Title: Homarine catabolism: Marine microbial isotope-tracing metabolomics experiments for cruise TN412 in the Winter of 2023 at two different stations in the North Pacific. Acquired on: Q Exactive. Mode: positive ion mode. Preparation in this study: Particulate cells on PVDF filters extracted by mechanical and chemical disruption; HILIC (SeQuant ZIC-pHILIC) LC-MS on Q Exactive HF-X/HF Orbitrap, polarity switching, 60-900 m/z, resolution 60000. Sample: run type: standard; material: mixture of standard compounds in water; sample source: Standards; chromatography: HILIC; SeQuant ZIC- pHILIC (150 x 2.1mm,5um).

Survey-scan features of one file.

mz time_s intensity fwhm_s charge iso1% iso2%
118.087 656 1.1e6 85 - - -
83.061 665 6.9e5 28 1 7 -
62.061 667 6.5e5 313 - - -
73.077 672 6.6e5 4 - - -
98.072 672 5.6e5 4 - - -
101.071 672 3.0e5 4 - - -
112.087 672 3.0e5 4 - - -
193.053 675 4.9e5 13 1 9 4
126.022 676 4.3e6 11 1 2 4
114.092 676 4.3e5 78 - - -
230.044 676 4.1e5 13 1 15 -
112.087 677 2.9e5 4 - - -
92.037 681 5.8e5 30 - - -
100.025 689 4.8e5 80 - - -
98.072 691 6.6e5 4 - - -
73.077 691 6.2e5 4 - - -
112.087 691 4.4e5 4 - - -
75.056 691 2.6e5 10 - - -
101.071 691 2.6e5 4 - - -
230.096 698 6.6e6 11 1 9 4
245.107 698 3.9e5 13 - - -
229.088 698 2.7e5 9 2 20 -
186.106 699 7.4e5 12 1 10 4
159.076 701 5.5e6 10 1 6 1
120.066 702 5.2e6 16 1 4 -
74.061 702 6.2e5 13 1 4 -
88.076 715 3.1e5 30 - - -
92.037 718 5.0e5 22 - - -
156.033 722 2.1e6 15 1 4 1
664.117 727 1.2e6 15 - - -
88.040 729 5.2e5 11 - - -
148.060 731 5.2e6 11 1 6 -
332.562 731 6.3e5 14 2 30 -
123.055 731 4.6e5 20 1 8 -
665.120 731 3.1e5 14 - - -
90.056 732 5.2e6 10 1 3 1
227.114 733 4.5e6 15 1 10 1
348.070 733 1.5e6 14 1 11 2
88.076 734 2.8e5 40 - - -
110.072 735 2.7e5 17 - - -
104.071 737 1.8e7 11 1 4 -
86.061 737 3.3e6 11 1 4 -
87.045 737 3.1e6 11 1 4 -
69.034 737 5.3e5 11 1 5 -
354.051 737 2.9e5 13 - - -
309.041 738 3.2e5 409 - - -
92.037 740 4.9e5 45 - - -
190.071 743 7.9e6 10 1 8 1
130.050 743 5.2e6 9 1 6 1
84.045 743 1.5e6 10 1 7 -
172.060 743 1.0e6 10 1 8 -
212.053 743 3.9e5 10 1 9 -
83.061 746 6.3e5 37 - - -
154.017 748 4.8e5 11 - - -
140.038 752 1.4e6 14 1 4 5
367.094 752 1.2e6 154 1 6 -
118.087 753 6.3e5 61 - - -
83.061 758 3.4e5 6 1 8 -
83.061 762 4.2e5 9 - - -
162.076 763 4.2e6 10 1 6 -
144.066 763 1.5e6 10 1 7 -
98.061 764 3.6e5 6 1 6 -
76.040 771 3.1e5 4 - - -
83.061 772 3.1e5 5 - - -
92.037 773 4.6e5 8 - - -
76.040 774 4.4e5 6 - - -
198.037 774 2.8e5 9 - - -
176.055 775 5.2e6 9 1 6 1
158.045 775 1.8e6 9 1 7 -
84.045 775 5.0e5 10 - - -
88.076 776 2.6e5 84 - - -
83.061 780 4.5e5 38 - - -
92.037 783 4.4e5 7 - - -
360.150 783 9.3e5 12 1 13 4
98.985 787 4.3e5 11 - - -
173.021 787 3.2e5 12 - - -
73.077 790 5.9e5 4 - - -
92.037 790 4.4e5 13 - - -
101.071 790 2.8e5 4 - - -
608.089 794 6.0e5 12 1 18 6
94.029 797 4.8e5 6 - - -
170.012 799 9.2e5 11 1 3 -
124.006 799 3.1e5 10 - - -
94.029 800 5.7e5 6 1 7 -
98.985 801 2.8e5 17 - - -
168.029 802 1.4e7 13 1 7 1
61.040 802 2.9e5 10 - - -
163.050 803 8.1e5 13 1 10 -
82.538 803 2.6e5 66 - - -
92.037 806 4.8e5 29 - - -
223.075 814 5.8e5 13 1 8 5
73.077 819 1.7e6 4 - - -
98.072 819 1.5e6 4 - - -
101.071 819 1.1e6 4 - - -
112.087 819 8.1e5 4 - - -
104.071 819 6.6e5 44 - - -
97.077 819 5.5e5 4 - - -
110.072 819 5.1e5 4 - - -
137.082 819 4.8e5 5 - - -
140.082 819 4.7e5 4 - - -
102.067 819 4.2e5 7 - - -
122.072 819 3.3e5 4 - - -
113.071 819 3.2e5 4 - - -
126.066 819 3.1e5 4 - - -
84.056 819 3.1e5 4 - - -
151.098 819 2.7e5 7 - - -
61.040 820 3.3e5 24 - - -
73.077 832 5.1e6 4 - - -
98.072 832 3.2e6 4 - - -
101.071 832 2.7e6 4 - - -
112.087 832 1.9e6 4 - - -
97.077 832 1.5e6 4 - - -
110.072 832 1.2e6 4 - - -
140.082 832 1.1e6 4 - - -
137.082 832 1.0e6 4 - - -
83.061 832 8.8e5 4 1 5 -
124.087 832 7.2e5 4 - - -
118.087 832 7.0e5 86 - - -
122.072 832 7.0e5 4 - - -
75.056 832 6.8e5 7 - - -
117.066 832 6.5e5 4 - - -
84.056 832 6.4e5 4 - - -
113.071 832 5.8e5 4 - - -
126.066 832 5.7e5 4 - - -
85.077 832 4.8e5 4 - - -
136.087 832 4.6e5 5 - - -
123.067 832 4.5e5 4 - - -
99.056 832 4.3e5 4 - - -
87.092 832 4.0e5 7 - - -
128.082 832 3.8e5 5 - - -
95.061 832 3.8e5 4 - - -
89.072 832 3.7e5 4 - - -
114.067 832 3.7e5 4 - - -
125.071 832 3.6e5 4 - - -
156.077 832 3.6e5 5 - - -
138.066 832 3.6e5 4 - - -
152.082 832 3.4e5 7 - - -
149.082 832 3.3e5 7 - - -
143.082 832 3.2e5 7 - - -
125.082 832 3.1e5 4 - - -
127.087 832 3.0e5 5 - - -
74.061 832 2.7e5 101 - - -
100.051 832 2.7e5 5 - - -
61.040 834 3.1e5 12 - - -
74.097 835 1.1e6 197 1 5 -
584.089 853 5.4e5 11 1 15 -
405.010 853 3.0e5 12 1 10 -
82.538 853 2.6e5 20 - - -
104.071 854 4.9e5 26 - - -
82.538 857 2.7e5 5 - - -
98.072 867 2.6e5 32 - - -
364.065 870 4.5e5 15 1 12 -
98.072 873 8.3e5 4 - - -
110.072 873 6.6e5 4 - - -
112.087 873 5.6e5 4 - - -
97.077 873 5.2e5 4 - - -
137.082 873 4.8e5 4 - - -
92.037 873 4.2e5 85 - - -
122.072 873 3.8e5 4 - - -
140.082 873 3.5e5 4 - - -
126.066 873 2.6e5 4 - - -
104.071 874 5.2e5 21 - - -
292.984 879 2.6e5 13 - - -
61.040 880 3.5e5 50 - - -
82.538 880 2.7e5 49 - - -
104.071 892 4.3e5 7 - - -
104.107 901 6.0e6 22 1 6 -
73.077 901 3.8e6 4 - - -
98.072 901 2.7e6 4 - - -
101.071 901 2.4e6 4 - - -
112.087 901 1.6e6 4 - - -
97.077 901 1.2e6 4 - - -
140.082 901 1.0e6 4 - - -
110.072 901 9.6e5 4 - - -
102.067 901 8.3e5 6 - - -
137.082 901 8.1e5 4 - - -
124.087 901 7.2e5 4 - - -
118.087 901 7.1e5 188 - - -
117.066 901 6.2e5 4 - - -
75.056 901 6.1e5 29 - - -
122.072 901 6.1e5 4 - - -
84.056 901 5.6e5 4 - - -
113.071 901 5.6e5 4 - - -
126.066 901 5.0e5 4 - - -
99.056 901 4.1e5 4 - - -
136.087 901 3.9e5 6 - - -
128.082 901 3.9e5 5 - - -
114.066 901 3.5e5 4 - - -
85.077 901 3.4e5 4 - - -
123.067 901 3.4e5 4 - - -
125.071 901 3.4e5 4 - - -
87.092 901 3.3e5 5 - - -
138.066 901 3.1e5 5 - - -
95.061 901 3.0e5 4 - - -
125.082 901 3.0e5 4 - - -
115.087 901 3.0e5 8 - - -
89.071 901 2.9e5 4 - - -
149.082 901 2.9e5 6 - - -
74.061 901 2.6e5 63 - - -
127.087 901 2.5e5 4 - - -
613.160 903 3.4e5 13 1 30 10
61.040 905 3.6e5 23 - - -
691.103 908 3.0e5 15 1 27 7
82.538 910 2.9e5 26 - - -
202.997 913 3.8e5 17 1 13 15
98.072 918 7.1e5 4 - - -
112.087 918 4.0e5 4 - - -
110.072 918 3.7e5 4 - - -
83.061 918 3.5e5 32 - - -
73.077 918 3.4e5 4 - - -
97.077 918 3.3e5 4 - - -
137.082 918 3.1e5 5 - - -
310.061 921 6.0e5 29 - - -
60.082 924 1.4e6 31 1 10 -
61.040 926 3.3e5 15 - - -
62.061 926 3.7e5 30 - - -
104.071 931 3.8e5 7 - - -
61.040 932 3.4e5 7 - - -
61.040 936 3.7e5 10 - - -
104.071 938 3.9e5 5 - - -
104.071 942 3.9e5 7 - - -
73.077 945 4.6e5 4 - - -
101.071 945 2.8e5 4 - - -
61.040 948 3.2e5 6 - - -
92.037 949 3.5e5 19 - - -
104.071 950 3.9e5 8 - - -
73.077 955 4.5e5 4 - - -
112.087 955 3.4e5 4 - - -
110.072 955 2.8e5 4 - - -
92.037 956 3.3e5 7 1 7 -
75.056 956 3.3e5 96 - - -
104.071 957 4.1e5 8 - - -
61.040 961 3.3e5 8 - - -
62.061 963 3.7e5 25 - - -
104.071 966 4.4e5 6 - - -
139.018 970 1.4e6 707 - - -
83.061 970 5.3e5 54 1 6 -
164.067 971 3.6e6 262 1 10 15
104.071 975 4.0e5 7 - - -
114.092 976 4.4e5 326 - - -
92.037 977 2.9e5 24 - - -
181.031 978 8.9e5 524 - - -
197.009 978 3.5e5 516 - - -
239.022 978 2.9e5 366 - - -
94.046 981 8.2e5 847 - - -
62.061 981 3.5e5 212 - - -
124.041 984 1.4e6 844 - - -
104.071 985 3.8e5 68 - - -
183.029 990 2.7e5 498 - - -
61.040 993 4.3e5 31 - - -
82.538 997 2.9e5 14 - - -
130.086 1004 5.5e5 17 - - -
189.160 1005 2.2e7 18 1 10 -
84.081 1006 2.6e5 18 1 11 -
92.037 1014 3.1e5 61 - - -
82.538 1023 3.7e5 16 - - -
82.538 1029 2.9e5 6 - - -
61.040 1039 4.8e5 42 - - -
82.538 1042 3.2e5 18 - - -
114.092 1045 4.1e5 15 - - -
92.037 1048 2.8e5 159 - - -
61.040 1050 4.2e5 9 - - -
82.538 1050 3.1e5 9 - - -
104.071 1051 3.5e5 19 - - -
61.040 1058 4.3e5 11 - - -
61.040 1072 4.1e5 11 - - -
82.538 1072 3.3e5 51 - - -
104.071 1073 3.6e5 19 - - -
118.087 1079 3.9e5 84 - - -
104.071 1087 3.3e5 10 - - -
98.072 1091 4.3e5 106 - - -
73.077 1091 3.5e5 4 - - -
101.071 1091 2.6e5 4 - - -
83.061 1095 2.6e5 168 - - -
104.071 1109 3.1e5 17 - - -
82.538 1112 2.6e5 5 - - -
61.040 1117 4.6e5 35 - - -
104.071 1119 3.1e5 24 - - -
98.072 1129 2.8e5 22 - - -
61.040 1135 4.2e5 17 - - -
98.072 1139 4.5e5 30 - - -
257.933 1143 1.2e6 12 - - -
104.071 1150 2.8e5 7 - - -
88.076 1150 2.6e5 266 - - -
61.040 1154 5.3e5 15 - - -
104.071 1162 3.3e5 18 - - -
118.087 1164 3.5e5 15 - - -
118.087 1177 3.6e5 27 - - -
104.071 1179 3.2e5 37 - - -
82.538 1193 3.3e5 112 - - -
95.050 1197 2.8e5 23 - - -
60.045 1201 2.5e5 158 - - -
95.050 1205 2.7e5 6 - - -
104.071 1210 2.9e5 4 - - -
104.071 1225 3.1e5 104 - - -
95.050 1226 2.6e5 33 - - -
118.087 1233 3.5e5 58 - - -
98.072 1259 2.9e5 105 - - -
95.050 1259 2.8e5 15 - - -
95.050 1265 2.8e5 6 - - -
83.061 1268 2.8e5 19 - - -
95.050 1276 2.7e5 5 - - -
95.050 1283 2.7e5 5 - - -
98.072 1284 3.5e5 111 - - -
84.012 1287 2.8e5 625 - - -
82.538 1288 3.5e5 67 - - -
95.050 1288 3.2e5 7 - - -
114.092 1288 5.0e5 347 - - -
95.050 1295 3.0e5 16 - - -
82.538 1298 3.3e5 13 - - -
60.045 1315 3.0e5 124 - - -
104.071 1320 2.8e5 8 - - -
88.076 1323 2.6e5 22 - - -
95.050 1331 3.6e5 26 - - -
104.071 1333 2.8e5 31 - - -
118.065 1334 2.0e6 925 1 10 -
95.050 1335 3.4e5 15 - - -
60.045 1336 2.9e5 11 - - -
102.022 1339 2.7e5 30 - - -
75.056 1345 3.9e5 383 - - -
60.045 1352 2.8e5 16 - - -
73.077 1356 2.8e5 4 - - -
74.061 1358 2.6e5 26 - - -
104.071 1358 2.6e5 21 - - -
60.045 1359 2.8e5 6 - - -
60.045 1365 3.2e5 14 - - -
83.061 1366 2.5e5 34 - - -
118.087 1373 3.5e5 128 - - -
102.022 1375 3.6e5 30 - - -
84.012 1376 3.3e5 31 - - -
73.077 1377 3.1e5 4 - - -
140.004 1378 2.6e5 36 - - -
95.050 1380 4.7e5 34 - - -
60.045 1380 3.7e5 14 - - -
140.004 1386 3.3e5 9 - - -
123.041 1387 1.1e7 855 1 4 -
155.982 1387 4.9e5 552 - - -
84.012 1387 3.9e5 34 - - -
125.038 1390 1.6e6 818 - - -
75.056 1391 2.9e5 4 - - -
118.035 1391 3.5e5 38 - - -
143.049 1395 3.9e5 665 - - -
140.004 1395 2.9e5 16 - - -
225.021 1395 2.7e5 553 - - -
118.035 1396 3.9e5 7 - - -
83.015 1396 3.0e5 18 - - -
60.045 1398 3.6e5 14 - - -
75.056 1398 2.7e5 6 - - -
141.051 1403 2.6e6 668 1 13 -
166.046 1404 5.3e5 116 1 4 -
118.035 1405 4.1e5 5 - - -
140.004 1409 2.8e5 9 - - -
83.015 1410 3.1e5 3 - - -
114.092 1411 4.2e5 30 - - -
60.045 1411 4.0e5 12 - - -
118.035 1412 4.3e5 6 - - -
74.061 1412 3.5e5 13 - - -
118.035 1422 4.6e5 10 - - -
98.072 1424 3.2e5 29 - - -
140.004 1430 2.6e5 14 - - -
118.035 1432 5.0e5 7 - - -
83.015 1432 3.3e5 41 - - -
98.072 1439 5.3e5 35 - - -
101.071 1440 4.1e5 18 - - -
118.035 1443 5.3e5 11 - - -
101.026 1444 4.8e5 85 - - -
140.004 1444 2.5e5 5 - - -
100.025 1451 3.5e6 133 - - -
82.014 1451 2.4e6 226 - - -
82.538 1451 9.0e5 116 - - -
118.035 1451 5.5e5 8 - - -
84.012 1452 4.1e5 37 - - -
132.966 1454 3.2e5 102 1 16 20
118.035 1455 5.5e5 4 1 15 -
114.092 1455 5.0e5 51 - - -
97.992 1457 2.3e6 712 1 3 -
158.015 1457 4.7e5 133 - - -
140.004 1457 2.5e5 17 - - -
74.097 1458 5.9e5 39 - - -
118.035 1459 6.1e5 13 - - -
102.022 1460 5.4e5 96 - - -
116.002 1460 3.1e5 87 - - -
88.076 1463 2.6e5 66 - - -
228.069 1467 2.5e5 238 - - -
84.056 1469 2.6e5 32 - - -
74.061 1470 2.0e6 42 - - -
85.077 1470 1.6e6 17 1 4 -
103.087 1470 8.5e5 17 1 3 -
119.082 1470 7.7e5 8 - - -
101.071 1470 5.5e5 20 1 5 -
87.092 1470 3.0e5 14 - - -
126.103 1470 2.8e5 17 - - -
232.120 1474 3.2e5 95 - - -
118.035 1475 5.6e5 7 - - -
128.954 1475 3.7e5 6 - - -
214.090 1478 3.4e7 134 1 10 4
141.001 1479 1.1e6 101 - - -
122.007 1480 6.8e5 29 - - -
84.012 1480 3.5e5 21 - - -
61.040 1483 8.6e5 93 - - -
